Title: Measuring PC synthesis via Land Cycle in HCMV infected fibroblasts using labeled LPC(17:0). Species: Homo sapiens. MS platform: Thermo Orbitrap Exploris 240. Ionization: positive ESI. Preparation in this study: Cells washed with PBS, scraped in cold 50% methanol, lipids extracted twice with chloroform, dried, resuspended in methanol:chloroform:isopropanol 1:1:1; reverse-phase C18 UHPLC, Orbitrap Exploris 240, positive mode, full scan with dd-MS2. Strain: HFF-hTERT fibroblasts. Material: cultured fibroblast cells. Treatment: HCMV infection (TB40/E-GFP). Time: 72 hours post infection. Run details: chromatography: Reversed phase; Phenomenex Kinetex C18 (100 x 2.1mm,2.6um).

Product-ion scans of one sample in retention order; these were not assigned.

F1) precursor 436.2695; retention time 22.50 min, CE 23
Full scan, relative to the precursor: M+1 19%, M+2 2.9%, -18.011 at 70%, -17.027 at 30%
(62.8912,57); (119.8828,54); (162.0695,53); (202.0897,100); (203.0705,67); (228.9649,97); (322.2252,66)

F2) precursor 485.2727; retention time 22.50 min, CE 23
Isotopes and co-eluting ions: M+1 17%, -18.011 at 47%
(73.0956,46); (81.9554,50); (178.8985,58); (202.0897,100); (228.9727,58); (360.9683,64); (379.3390,53); (386.1855,49)

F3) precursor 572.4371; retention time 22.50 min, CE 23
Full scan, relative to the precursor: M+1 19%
(65.9026,79); (77.9917,78); (115.8789,91); (159.9958,87); (168.9657,82); (228.9633,100); (484.2539,91)

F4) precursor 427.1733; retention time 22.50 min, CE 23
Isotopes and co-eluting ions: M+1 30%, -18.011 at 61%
(97.9108,10); (99.0212,9); (402.1544,9); (427.1732,100)

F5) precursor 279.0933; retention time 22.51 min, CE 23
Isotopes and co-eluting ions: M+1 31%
(57.0038,8); (66.9563,7); (104.1254,7); (107.9499,8); (109.1214,7); (147.0061,7); (228.9607,9); (279.0933,100)

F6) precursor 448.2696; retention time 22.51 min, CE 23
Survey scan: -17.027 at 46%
(55.0115,65); (88.9023,70); (110.8561,70); (306.8520,100)

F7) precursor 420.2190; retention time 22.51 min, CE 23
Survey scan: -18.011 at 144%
(82.0155,91); (116.9393,83); (117.8736,76); (181.1837,82); (188.2339,83); (223.9747,88); (228.9692,100)

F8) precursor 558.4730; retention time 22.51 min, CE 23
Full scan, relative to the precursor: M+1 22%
(67.9282,96); (114.8698,90); (219.7796,100); (324.0762,88); (494.9152,93)

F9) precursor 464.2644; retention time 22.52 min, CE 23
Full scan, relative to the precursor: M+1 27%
(52.0719,76); (57.9895,72); (58.9997,71); (126.0316,79); (228.9668,100)

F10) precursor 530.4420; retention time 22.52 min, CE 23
(56.8902,67); (217.0523,74); (221.8208,71); (269.9795,67); (279.2297,81); (444.7008,100)

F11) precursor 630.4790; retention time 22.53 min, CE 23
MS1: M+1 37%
(77.0541,86); (113.0269,90); (133.0853,100); (264.7622,86); (349.7399,81); (496.2347,99)

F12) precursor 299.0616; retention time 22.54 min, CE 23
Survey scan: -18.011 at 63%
(58.9085,39); (225.1277,100); (299.0632,48)

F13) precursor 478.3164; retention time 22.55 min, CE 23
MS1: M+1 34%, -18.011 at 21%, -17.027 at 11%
(103.1300,80); (159.0889,84); (161.1344,83); (173.9016,100); (228.9708,97); (239.2973,91); (458.3498,84)

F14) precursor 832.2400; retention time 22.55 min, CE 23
(221.0841,15); (239.0958,13); (281.0504,11); (299.0622,30); (355.0698,100); (415.0377,18); (429.0895,10); (482.9010,10); (521.2791,10); (723.7339,9)

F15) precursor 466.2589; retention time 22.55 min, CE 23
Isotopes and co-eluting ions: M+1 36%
(62.2102,58); (70.9474,55); (104.2322,57); (110.7492,71); (144.2534,69); (163.5500,62); (208.9769,62); (228.9638,100); (281.4766,61)

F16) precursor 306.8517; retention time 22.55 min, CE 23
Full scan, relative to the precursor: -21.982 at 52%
(73.0618,11); (108.0879,10); (164.9204,94); (306.8518,100)

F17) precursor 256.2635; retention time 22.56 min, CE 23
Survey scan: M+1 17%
(256.1844,1); (256.2633,100)

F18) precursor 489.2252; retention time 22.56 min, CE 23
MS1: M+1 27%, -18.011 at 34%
(109.1330,4); (210.8380,4); (294.9108,5); (489.2250,100)

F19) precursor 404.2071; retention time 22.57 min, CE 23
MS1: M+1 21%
(202.0895,100); (284.7565,49); (336.0210,60); (354.8366,47)

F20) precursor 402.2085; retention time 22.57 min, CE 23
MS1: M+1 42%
(62.9828,95); (94.9683,91); (104.9160,81); (109.8814,100); (143.8459,81); (181.8427,91); (306.6804,84); (329.2105,79); (378.0194,86)

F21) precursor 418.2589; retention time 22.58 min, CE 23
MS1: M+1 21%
(146.0276,72); (167.8336,70); (211.2595,75); (228.9648,100); (410.2821,94)

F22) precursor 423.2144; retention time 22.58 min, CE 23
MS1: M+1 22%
(228.9635,5); (238.0896,4); (254.8341,4); (318.7924,14); (336.8029,7); (363.7896,100); (364.7914,14); (381.8011,38); (382.8026,5); (423.2138,74)

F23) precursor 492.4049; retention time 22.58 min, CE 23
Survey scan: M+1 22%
(65.0114,90); (228.9618,97); (237.7912,84); (286.2749,83); (358.4081,100)

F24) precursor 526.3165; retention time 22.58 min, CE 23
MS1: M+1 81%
(70.9010,82); (86.9465,94); (91.9252,84); (120.0270,85); (158.1617,77); (228.9709,100); (376.0000,92)

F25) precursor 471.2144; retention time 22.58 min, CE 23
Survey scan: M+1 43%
(76.9536,10); (140.8605,12); (363.9990,11); (385.9755,11); (471.2141,100)

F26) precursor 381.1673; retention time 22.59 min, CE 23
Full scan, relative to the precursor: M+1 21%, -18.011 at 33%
(64.9816,3); (150.9725,3); (223.2716,3); (363.4290,4); (381.1673,100)

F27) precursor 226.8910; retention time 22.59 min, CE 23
(52.9969,75); (53.9229,68); (134.0213,74); (202.8405,64); (226.8905,100)

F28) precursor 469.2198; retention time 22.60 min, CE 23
(117.0366,21); (203.8185,23); (252.2670,24); (373.9846,19); (469.2197,100)

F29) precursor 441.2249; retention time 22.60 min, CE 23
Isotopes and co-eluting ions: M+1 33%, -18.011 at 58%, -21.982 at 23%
(147.1472,3); (228.9651,4); (300.9229,2); (338.2889,3); (392.8444,3); (430.2326,2); (441.2245,100)

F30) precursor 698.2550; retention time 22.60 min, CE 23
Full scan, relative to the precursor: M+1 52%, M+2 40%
(84.9484,62); (137.9601,61); (143.9629,58); (167.0932,63); (202.0896,100); (221.0849,80); (228.9605,73); (295.1042,70); (369.1242,73); (409.2781,65)

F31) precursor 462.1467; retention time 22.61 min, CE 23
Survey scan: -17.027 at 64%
(192.2477,50); (202.0897,100); (209.2221,55); (234.8132,55)

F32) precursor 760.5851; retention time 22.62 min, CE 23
(281.0516,68); (299.0613,88); (300.0632,55); (301.0606,55); (355.0707,42); (417.0356,49); (429.0889,56); (430.0892,36); (431.0862,100); (505.1066,68)

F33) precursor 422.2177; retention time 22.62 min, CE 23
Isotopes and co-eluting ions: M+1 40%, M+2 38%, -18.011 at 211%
(87.0200,91); (91.5219,89); (100.4624,73); (103.4071,81); (196.4720,81); (206.4421,89); (228.9642,100); (254.3559,81); (302.5427,98)

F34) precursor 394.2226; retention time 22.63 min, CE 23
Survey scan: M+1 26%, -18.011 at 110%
(61.0415,71); (143.1780,77); (199.1038,74); (220.9740,76); (228.9650,100); (237.8602,89); (265.3343,90)

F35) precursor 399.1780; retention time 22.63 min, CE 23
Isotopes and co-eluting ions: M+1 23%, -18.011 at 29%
(52.9120,1); (58.9545,1); (73.9673,1); (83.9998,1); (88.0256,1); (139.9773,1); (226.2455,1); (228.9696,2); (399.1777,100)

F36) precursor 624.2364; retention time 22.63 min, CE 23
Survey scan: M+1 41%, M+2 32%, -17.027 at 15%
(68.8793,93); (273.8098,100); (514.0114,85); (571.1645,96)

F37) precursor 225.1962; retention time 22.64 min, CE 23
(51.9636,10); (116.9016,9); (122.0633,8); (130.8493,9); (168.0361,9); (225.1961,100)

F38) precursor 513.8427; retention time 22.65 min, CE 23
(203.0417,92); (234.9554,85); (259.0189,100); (265.9920,91)

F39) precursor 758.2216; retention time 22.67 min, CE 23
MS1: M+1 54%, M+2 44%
(149.0453,16); (221.0844,19); (239.0953,19); (281.0513,26); (299.0615,100); (355.0703,37); (359.0278,33); (415.0361,34); (429.0882,48); (503.1068,54)

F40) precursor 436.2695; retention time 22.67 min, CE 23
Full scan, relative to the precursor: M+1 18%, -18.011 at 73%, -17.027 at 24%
(56.0208,100); (81.0407,97); (88.8680,88); (108.9350,93); (115.9467,99)

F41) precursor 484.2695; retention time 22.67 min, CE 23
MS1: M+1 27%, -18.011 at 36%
(56.9626,26); (202.0895,47); (436.2790,24); (484.2751,100)

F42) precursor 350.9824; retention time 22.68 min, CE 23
(202.0777,100); (205.9454,20); (273.1742,21); (279.9356,19); (300.1281,20); (332.1662,26)

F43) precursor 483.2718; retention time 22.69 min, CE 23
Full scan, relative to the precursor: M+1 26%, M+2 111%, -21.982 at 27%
(74.0300,8); (123.9389,9); (129.8929,9); (162.8326,9); (176.1078,9); (221.0313,10); (228.9699,15); (483.2713,100)

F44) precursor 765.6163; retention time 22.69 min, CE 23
(107.8977,13); (164.9206,14); (184.0733,100); (202.0775,86); (203.0846,18); (448.7688,11); (694.2201,13); (765.6121,29)

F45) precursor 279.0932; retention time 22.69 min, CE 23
(202.0776,41); (228.9668,17); (279.0933,100)

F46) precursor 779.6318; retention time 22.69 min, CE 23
(164.9203,30); (184.0738,88); (202.0775,100); (329.1579,22); (535.1858,19); (593.4633,21); (779.6260,38)

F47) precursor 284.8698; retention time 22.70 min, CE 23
(57.0444,20); (64.9274,19); (110.0193,18); (202.0775,100); (240.1285,19)

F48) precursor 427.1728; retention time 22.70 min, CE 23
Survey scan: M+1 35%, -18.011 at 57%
(59.0061,17); (117.1166,16); (118.1529,17); (124.1342,20); (154.9364,16); (202.0777,81); (203.0843,19); (264.1807,18); (291.9773,17); (427.1727,100)

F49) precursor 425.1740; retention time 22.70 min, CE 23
(56.0148,15); (95.9614,16); (135.1247,17); (202.0778,100); (228.9635,21); (238.0912,14); (241.1219,15); (248.9871,16); (398.0967,16); (425.1739,69)

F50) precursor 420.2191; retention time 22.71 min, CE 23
(114.8719,14); (202.0778,100); (203.0344,17); (415.6898,15)

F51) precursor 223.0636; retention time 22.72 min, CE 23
(54.0121,33); (60.8983,39); (61.9149,34); (96.1334,30); (97.0400,38); (123.9018,38); (223.0637,100)

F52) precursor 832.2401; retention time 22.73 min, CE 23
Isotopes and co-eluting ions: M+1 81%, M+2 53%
(164.9210,13); (221.0839,13); (228.9655,13); (239.0948,13); (281.0510,16); (299.0619,28); (355.0696,100); (359.0314,11); (503.1045,10); (638.6707,11)

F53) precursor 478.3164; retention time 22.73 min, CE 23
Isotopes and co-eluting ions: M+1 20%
(54.0448,89); (62.9028,81); (73.9813,94); (78.0580,83); (95.0300,92); (104.9759,74); (274.2532,80); (280.2385,86); (348.2420,100)

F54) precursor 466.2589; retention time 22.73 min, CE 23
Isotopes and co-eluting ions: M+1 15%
(103.8901,48); (104.0612,45); (215.1803,43); (228.9691,100); (422.0732,46)

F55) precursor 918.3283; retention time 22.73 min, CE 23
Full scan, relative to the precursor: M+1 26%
(206.1370,84); (359.9344,85); (439.3875,94); (587.6636,100); (610.7269,96)

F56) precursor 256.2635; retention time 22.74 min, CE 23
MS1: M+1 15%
(256.1844,1); (256.2634,100)

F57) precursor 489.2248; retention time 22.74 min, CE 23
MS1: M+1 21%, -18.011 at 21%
(156.0833,5); (162.9541,4); (164.9202,6); (178.1816,4); (348.6604,5); (461.0470,5); (489.2252,100)

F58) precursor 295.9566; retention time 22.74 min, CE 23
(51.7298,56); (54.8160,64); (61.5674,60); (62.7224,66); (108.1222,75); (108.8175,65); (134.6044,63); (137.0605,69); (192.7553,63); (228.9651,100)

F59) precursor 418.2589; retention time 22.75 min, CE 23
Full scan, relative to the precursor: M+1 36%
(54.9079,74); (121.0664,66); (186.9585,75); (207.1075,73); (228.9694,100); (290.2202,69); (301.3288,73)

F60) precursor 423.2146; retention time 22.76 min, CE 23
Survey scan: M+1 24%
(82.0835,5); (137.0310,4); (147.9170,4); (249.1481,5); (270.2646,4); (307.0183,4); (423.2141,100)

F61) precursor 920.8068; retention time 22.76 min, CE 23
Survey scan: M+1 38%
(151.8198,47); (161.8691,45); (202.0894,100); (237.8940,50); (292.9174,51); (325.1145,59)

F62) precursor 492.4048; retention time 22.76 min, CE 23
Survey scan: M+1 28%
(55.9538,97); (117.1287,88); (213.0472,97); (346.0300,100); (487.0137,95)

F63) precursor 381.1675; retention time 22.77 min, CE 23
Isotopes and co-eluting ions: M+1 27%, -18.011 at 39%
(54.9892,4); (167.9527,4); (171.8114,4); (224.1123,5); (381.1671,100)

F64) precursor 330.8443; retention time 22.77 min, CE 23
(77.9464,86); (81.8769,83); (143.0596,91); (167.0768,100); (260.0470,91); (266.7782,96)

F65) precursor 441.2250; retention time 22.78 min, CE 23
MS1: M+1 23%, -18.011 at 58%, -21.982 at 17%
(79.9304,3); (228.9672,6); (244.0703,2); (441.2245,100)

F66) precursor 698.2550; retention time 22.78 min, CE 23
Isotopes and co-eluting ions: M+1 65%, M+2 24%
(125.0206,72); (164.9203,86); (204.7991,68); (295.1038,100); (337.4047,60); (369.1209,66); (462.9723,66)

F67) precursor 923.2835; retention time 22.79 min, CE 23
(161.8693,6); (172.9578,5); (196.2453,6); (395.2912,5); (744.0515,6); (755.9214,5); (773.6968,6); (834.1249,6); (847.0655,6); (923.2830,100)

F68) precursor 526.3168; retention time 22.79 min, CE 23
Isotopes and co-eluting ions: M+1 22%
(124.1444,50); (139.1657,49); (152.8949,50); (202.0895,100); (202.8304,52)

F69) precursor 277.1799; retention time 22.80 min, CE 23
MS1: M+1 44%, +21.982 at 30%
(51.0285,13); (90.0470,13); (202.0895,20); (207.9767,11); (217.1245,11); (256.2100,13); (277.1794,100)

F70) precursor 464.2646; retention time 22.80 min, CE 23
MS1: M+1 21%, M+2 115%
(63.3475,72); (68.6892,76); (76.7296,73); (89.2352,100); (99.3423,68); (152.5572,67); (152.6084,87); (193.6008,81); (283.6149,71); (314.4062,94)

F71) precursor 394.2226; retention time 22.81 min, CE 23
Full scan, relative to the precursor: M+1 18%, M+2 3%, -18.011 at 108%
(60.0900,51); (200.9665,60); (202.0898,100); (228.9668,74); (229.1348,57); (239.9010,50); (259.8694,60); (382.7232,61)

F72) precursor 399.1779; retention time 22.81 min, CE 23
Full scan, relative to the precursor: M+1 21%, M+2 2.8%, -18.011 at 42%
(55.9535,1); (181.1822,1); (228.9703,2); (354.4348,1); (399.1776,100)

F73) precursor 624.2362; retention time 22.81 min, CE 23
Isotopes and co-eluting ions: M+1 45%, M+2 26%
(66.0491,79); (88.9784,92); (330.2462,90); (369.2706,100); (401.7337,94); (410.9088,88)

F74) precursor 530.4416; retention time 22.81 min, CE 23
(203.2106,82); (252.1086,87); (273.7852,80); (311.0414,91); (314.3483,100); (417.6766,91)

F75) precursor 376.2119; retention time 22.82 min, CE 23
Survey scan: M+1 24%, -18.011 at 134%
(67.8609,97); (86.1902,100); (87.5004,90); (125.7883,99); (228.9730,100); (256.6924,86); (259.6413,83); (288.0008,88); (290.5257,98); (376.2091,94)

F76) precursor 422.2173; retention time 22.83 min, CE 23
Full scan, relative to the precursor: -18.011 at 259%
(51.0532,99); (90.0953,100); (228.9667,92); (266.8224,86); (340.9176,85)

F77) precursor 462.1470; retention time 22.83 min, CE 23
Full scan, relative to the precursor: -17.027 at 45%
(56.9479,100); (79.0228,88); (119.1235,86); (171.1907,90); (247.1093,91); (281.1006,87); (311.2112,86)

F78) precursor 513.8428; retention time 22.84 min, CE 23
(249.1549,88); (256.0940,82); (296.3139,100); (375.3124,74)

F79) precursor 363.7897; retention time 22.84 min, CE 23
(73.8932,100); (148.0380,100); (149.9638,93); (168.0111,92); (241.0693,89)

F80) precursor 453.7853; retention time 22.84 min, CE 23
(55.9759,22); (60.9190,24); (92.9256,25); (203.0851,100); (314.2785,26)

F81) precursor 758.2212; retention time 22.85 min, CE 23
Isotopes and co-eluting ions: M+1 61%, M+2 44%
(149.0451,17); (221.0848,15); (239.0954,16); (281.0510,35); (299.0616,100); (355.0701,42); (359.0281,31); (415.0366,37); (429.0889,56); (503.1066,54)

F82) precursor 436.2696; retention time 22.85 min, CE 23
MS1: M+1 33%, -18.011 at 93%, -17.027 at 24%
(71.9849,75); (197.0385,65); (220.1419,70); (228.9661,100); (242.1060,77)

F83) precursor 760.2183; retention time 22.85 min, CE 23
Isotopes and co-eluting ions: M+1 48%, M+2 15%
(184.0734,100); (202.0892,14); (228.9653,16); (290.0280,12); (299.0619,15); (301.0570,16); (355.0701,11); (417.0359,17); (430.0899,14); (431.0858,17)

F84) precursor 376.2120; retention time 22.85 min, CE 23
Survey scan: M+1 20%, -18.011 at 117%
(55.0801,62); (62.9949,57); (68.0745,59); (78.0906,58); (129.1282,50); (202.0896,100); (220.2683,54); (228.7839,65)

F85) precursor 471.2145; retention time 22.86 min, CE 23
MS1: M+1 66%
(63.0337,13); (86.6835,13); (471.2147,100)

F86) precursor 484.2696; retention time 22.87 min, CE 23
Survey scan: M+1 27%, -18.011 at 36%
(107.0533,28); (135.0975,25); (202.0896,53); (484.2749,100)

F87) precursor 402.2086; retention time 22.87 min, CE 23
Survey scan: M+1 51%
(61.9695,100); (90.8866,98); (328.8975,99); (341.1063,91)

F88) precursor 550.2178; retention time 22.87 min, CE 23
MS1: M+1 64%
(80.0310,80); (103.0577,83); (140.9865,89); (352.3101,86); (358.7928,88); (453.8492,100); (481.9818,85)

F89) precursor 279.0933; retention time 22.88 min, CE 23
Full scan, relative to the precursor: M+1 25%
(50.9046,7); (72.0864,8); (73.8944,8); (202.0898,14); (228.9678,10); (279.0931,100)

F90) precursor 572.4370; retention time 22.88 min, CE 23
(65.9327,100); (321.1115,98); (440.3335,96); (504.9220,99)

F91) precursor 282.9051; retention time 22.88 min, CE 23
(74.9314,88); (96.0734,97); (247.3019,100)

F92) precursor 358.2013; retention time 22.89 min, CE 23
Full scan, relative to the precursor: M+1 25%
(55.8942,84); (83.8974,90); (118.1263,100); (202.8547,85); (210.8539,89); (216.0135,90)

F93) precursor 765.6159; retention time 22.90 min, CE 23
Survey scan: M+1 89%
(144.1842,20); (148.1423,24); (184.0731,100); (202.0895,40); (228.9622,28); (408.1716,25); (661.9165,24)

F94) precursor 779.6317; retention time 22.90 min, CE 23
(184.0733,75); (202.0895,100); (326.2907,53); (357.7665,53); (573.0109,56)

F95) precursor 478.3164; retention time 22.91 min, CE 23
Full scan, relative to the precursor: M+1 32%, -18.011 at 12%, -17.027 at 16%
(58.9277,79); (63.0508,95); (79.9197,83); (97.0132,86); (114.0921,89); (182.0313,85); (187.0647,100); (457.2296,80)

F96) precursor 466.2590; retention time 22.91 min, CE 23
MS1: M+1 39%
(60.9255,44); (82.0999,47); (133.9465,43); (228.9644,100)

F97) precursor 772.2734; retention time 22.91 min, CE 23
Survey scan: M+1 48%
(88.9784,100); (98.9199,85); (143.0958,86); (152.8662,88); (197.2147,82); (282.0484,92); (738.3060,76)

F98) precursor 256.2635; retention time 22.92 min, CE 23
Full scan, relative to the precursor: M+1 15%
(228.9678,1); (256.2633,100)

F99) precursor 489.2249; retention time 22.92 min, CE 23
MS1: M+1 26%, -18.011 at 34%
(64.0954,5); (70.9213,5); (88.9783,5); (89.8932,5); (117.0248,5); (191.0560,4); (218.2617,4); (387.3304,5); (400.9846,7); (489.2254,100)

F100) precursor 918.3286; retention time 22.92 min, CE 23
(191.8929,50); (202.0895,100); (268.2588,59); (279.6884,55); (288.3402,56); (325.1134,71); (452.0342,56); (592.6285,49); (662.0168,49); (833.5055,56)
